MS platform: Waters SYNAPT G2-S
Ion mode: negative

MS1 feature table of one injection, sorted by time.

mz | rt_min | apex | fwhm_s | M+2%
144.997 | 11.90 | 2.3e2 | 35 | -
395.249 | 11.90 | 2.2e2 | 23 | -
323.008 | 11.90 | 1.9e2 | 64 | -
183.035 | 11.90 | 1.8e2 | 23 | -
143.936 | 11.90 | 1.7e2 | 29 | -
354.092 | 11.90 | 1.6e2 | 29 | -
1018.286 | 11.90 | 1.3e2 | 15 | -
312.990 | 11.95 | 1.9e2 | 104 | -
176.896 | 11.95 | 1.9e2 | 67 | -
395.026 | 11.95 | 1.8e2 | 41 | -
171.041 | 11.95 | 1.7e2 | 58 | -
167.046 | 11.95 | 1.6e2 | 64 | -
378.780 | 11.95 | 1.1e2 | 32 | -
100.890 | 12.00 | 2.3e2 | 58 | -
195.991 | 12.00 | 1.6e2 | 26 | -
130.945 | 12.00 | 1.6e2 | 35 | -
379.078 | 12.00 | 1.4e2 | 67 | -
228.077 | 12.00 | 1.4e2 | 43 | -
223.038 | 12.00 | 1.2e2 | 23 | -
209.966 | 12.00 | 1.2e2 | 23 | -
178.884 | 12.05 | 2.7e2 | 122 | -
193.019 | 12.05 | 2.6e2 | 40 | -
395.246 | 12.05 | 2.2e2 | 93 | -
146.931 | 12.05 | 1.7e2 | 41 | -
263.069 | 12.05 | 1.7e2 | 75 | -
295.067 | 12.05 | 1.7e2 | 32 | -
557.134 | 12.05 | 1.6e2 | 26 | -
280.864 | 12.05 | 1.3e2 | 26 | -
383.004 | 12.05 | 1.2e2 | 14 | -
185.895 | 12.13 | 2.2e2 | 87 | -
367.082 | 12.13 | 2.0e2 | 174 | -
181.944 | 12.13 | 1.6e2 | 32 | -
160.917 | 12.13 | 1.6e2 | 75 | -
554.061 | 12.13 | 1.5e2 | 40 | -
812.245 | 12.18 | 3.1e2 | 14 | -
431.033 | 12.18 | 2.0e2 | 35 | -
468.047 | 12.18 | 1.9e2 | 20 | -
344.008 | 12.18 | 1.8e2 | 41 | -
497.153 | 12.18 | 1.8e2 | 72 | -
164.961 | 12.18 | 1.6e2 | 55 | -
